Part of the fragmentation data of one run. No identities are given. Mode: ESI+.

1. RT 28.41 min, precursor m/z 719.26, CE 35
Product m/z	Abundance
619.886	999
491.750	605
410.986	476
596.307	306
251.150	224

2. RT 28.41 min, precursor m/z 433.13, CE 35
Product m/z	Abundance
343.276	999
271.049	245
423.685	143
414.142	142
344.298	134
416.250	130
390.286	117
415.173	89
358.318	79
406.999	79
405.713	73
316.284	64
420.993	64
126.997	59

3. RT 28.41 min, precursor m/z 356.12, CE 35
Product m/z	Abundance
224.076	999
338.335	90
346.773	33
339.347	32
300.726	25
346.128	25
317.819	24
314.999	24
341.880	22
337.408	18
345.078	18
265.143	12
310.342	11
277.880	11

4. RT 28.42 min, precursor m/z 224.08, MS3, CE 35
Product m/z	Abundance
178.052	999
206.134	178

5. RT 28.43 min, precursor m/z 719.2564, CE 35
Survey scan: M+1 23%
Product m/z	Abundance
690.408	999
706.732	857
639.694	508
701.654	386
700.673	251
447.331	237
565.935	210
486.358	198
575.951	198
604.326	192
543.630	186
473.156	179
682.408	127
559.233	110

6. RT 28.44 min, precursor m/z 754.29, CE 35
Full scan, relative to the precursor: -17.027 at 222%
Product m/z	Abundance
704.877	999
677.456	581
346.918	384
709.016	250
312.097	105
614.173	105
285.885	80

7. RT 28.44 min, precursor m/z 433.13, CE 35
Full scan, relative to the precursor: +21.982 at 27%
Product m/z	Abundance
343.305	999
423.904	775
270.969	346
401.830	232
405.391	214
415.350	191
344.142	147
422.158	125
417.244	116
418.501	116
395.120	113
205.044	107
387.097	99
127.135	95

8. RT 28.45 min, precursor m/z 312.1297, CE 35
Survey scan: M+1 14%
Product m/z	Abundance
181.118	999
180.106	571
295.227	56
215.074	44
304.119	23
271.711	22
285.847	19
195.039	18
216.054	12

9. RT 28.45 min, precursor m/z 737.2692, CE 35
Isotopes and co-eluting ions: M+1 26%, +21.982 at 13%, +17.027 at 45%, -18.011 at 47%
Product m/z	Abundance
716.753	999
720.475	988
727.423	818
729.665	727
664.511	560
676.791	557
614.907	483
690.592	461
601.627	457
711.519	449
604.581	437
461.418	432
648.029	322
513.945	306

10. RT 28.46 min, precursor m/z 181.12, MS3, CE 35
Product m/z	Abundance
138.136	999
135.022	256
110.872	199

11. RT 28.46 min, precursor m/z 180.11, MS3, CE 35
Product m/z	Abundance
136.952	999

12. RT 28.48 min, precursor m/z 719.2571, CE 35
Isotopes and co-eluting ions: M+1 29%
Product m/z	Abundance
700.858	999
705.758	469
690.786	352
707.282	343
682.629	321
694.541	317
657.909	314
348.920	291
706.409	280
363.910	222
372.319	208
621.584	205
702.245	199
549.046	189

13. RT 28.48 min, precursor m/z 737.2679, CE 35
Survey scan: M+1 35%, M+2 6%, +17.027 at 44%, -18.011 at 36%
Product m/z	Abundance
725.787	999
729.190	840
702.366	722
724.496	708
629.458	707
666.332	459
558.444	446
723.486	439
624.022	412
640.474	374
706.712	366
715.422	226
466.564	138
574.462	110

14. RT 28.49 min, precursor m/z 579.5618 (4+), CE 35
Product m/z	Abundance
728.698	999
722.861	777
1927.330	521
691.012	449
685.025	371
656.842	285
716.836	247
1984.528	158
542.201	152
518.115	147
1997.459	147
719.006	134
679.155	125
1993.692	117

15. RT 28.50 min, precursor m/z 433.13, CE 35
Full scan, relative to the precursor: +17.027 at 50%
Product m/z	Abundance
422.054	999
343.238	655
425.012	518
415.509	401
288.690	380
271.162	324
402.425	256
408.976	240
383.301	227
357.279	190
397.090	183
364.820	176
418.930	167
270.295	152

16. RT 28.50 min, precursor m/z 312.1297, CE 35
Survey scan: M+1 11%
Product m/z	Abundance
181.060	999
180.016	654
215.173	57
295.301	37
216.131	14

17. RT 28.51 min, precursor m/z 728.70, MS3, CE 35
Product m/z	Abundance
710.371	999
716.726	954
646.706	812
656.735	722
717.483	525
711.431	357
621.157	305
657.371	282
309.128	164

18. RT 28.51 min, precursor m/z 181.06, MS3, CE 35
Product m/z	Abundance
137.993	999
163.047	553
111.136	317

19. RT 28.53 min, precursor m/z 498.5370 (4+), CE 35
Product m/z	Abundance
620.728	999
583.108	511
465.866	108
437.532	105
1953.589	87
549.897	72
621.683	24
1940.623	24
1960.725	21
480.151	17
1993.808	17
1990.852	16
458.536	14
430.551	14

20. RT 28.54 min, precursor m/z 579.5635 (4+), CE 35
Product m/z	Abundance
728.774	999
722.849	655
691.117	416
685.043	347
566.312	229
716.676	128
570.662	126
518.341	115
679.154	108
1965.310	99
656.799	91
718.517	82
719.120	81
546.595	80

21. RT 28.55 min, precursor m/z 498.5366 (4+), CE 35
Product m/z	Abundance
620.652	999
582.985	437
550.014	82
465.685	69
437.330	58
621.415	33
1936.191	30
583.609	21
1970.400	17
622.395	15
246.226	12
484.870	11
489.352	11

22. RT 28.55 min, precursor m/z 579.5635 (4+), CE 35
Product m/z	Abundance
728.840	999
722.835	551
685.062	332
518.507	178
718.840	168
691.086	167
525.799	126
566.462	112
542.357	105
1966.221	103
1971.073	100
716.615	89
546.590	84
678.958	78

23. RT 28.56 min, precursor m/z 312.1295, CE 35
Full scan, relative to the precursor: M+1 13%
Product m/z	Abundance
181.124	999
180.085	599
295.086	73
215.132	63
216.145	60
287.289	18
304.184	16
150.944	15
227.021	12
296.211	12
272.126	12
195.106	11
297.291	10
283.150	10

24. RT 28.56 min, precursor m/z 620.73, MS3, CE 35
Product m/z	Abundance
587.809	999
583.049	589
611.240	572
583.878	320
608.967	306
605.986	280
582.016	202
578.137	184
563.815	139
568.498	130
591.877	129
611.964	129
519.296	119
559.506	93

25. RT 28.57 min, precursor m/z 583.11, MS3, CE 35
Product m/z	Abundance
550.009	999
571.088	840
573.480	815
574.191	381
545.216	364
519.438	272
539.817	249
526.373	210
520.237	167
226.134	161
365.468	159
571.901	159
568.190	148
500.856	144

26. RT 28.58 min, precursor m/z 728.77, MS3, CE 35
Product m/z	Abundance
716.905	999
710.657	341
646.641	319
657.047	259
704.876	216
674.650	135
694.397	135
656.319	107
620.468	104
716.232	92
672.809	88
713.350	78
663.247	63
698.513	45

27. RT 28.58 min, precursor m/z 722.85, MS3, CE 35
Product m/z	Abundance
710.636	999
656.853	616
646.415	591
704.721	399
638.488	263
647.401	244
670.780	127
694.966	109
668.451	105
692.542	81
657.788	64
254.279	49
621.405	39
620.659	31

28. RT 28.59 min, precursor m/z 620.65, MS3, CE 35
Product m/z	Abundance
587.625	999
582.985	651
611.249	494
609.295	460
582.038	408
608.637	304
563.679	265
605.540	249
519.450	144
554.602	125
521.225	83
226.093	73
254.743	71
483.872	69

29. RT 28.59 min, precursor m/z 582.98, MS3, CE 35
Product m/z	Abundance
573.601	999
571.263	837
549.870	787
526.181	696
519.332	639
545.060	452
540.340	392
567.808	368
562.279	293
501.485	258
226.045	241
534.446	237
544.439	235
365.496	206

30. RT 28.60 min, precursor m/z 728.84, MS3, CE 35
Product m/z	Abundance
716.726	999
656.939	363
710.508	219
711.420	157
620.826	150
629.522	130
669.023	125
693.315	85
646.506	83
692.570	79
624.621	61
651.184	59
717.626	58
641.194	57

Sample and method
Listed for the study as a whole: food metagenome, blank sample
Mass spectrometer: LTQ-FT (Thermo Fisher Scientific)
This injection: food: Bread; organism: food metagenome
Dataset: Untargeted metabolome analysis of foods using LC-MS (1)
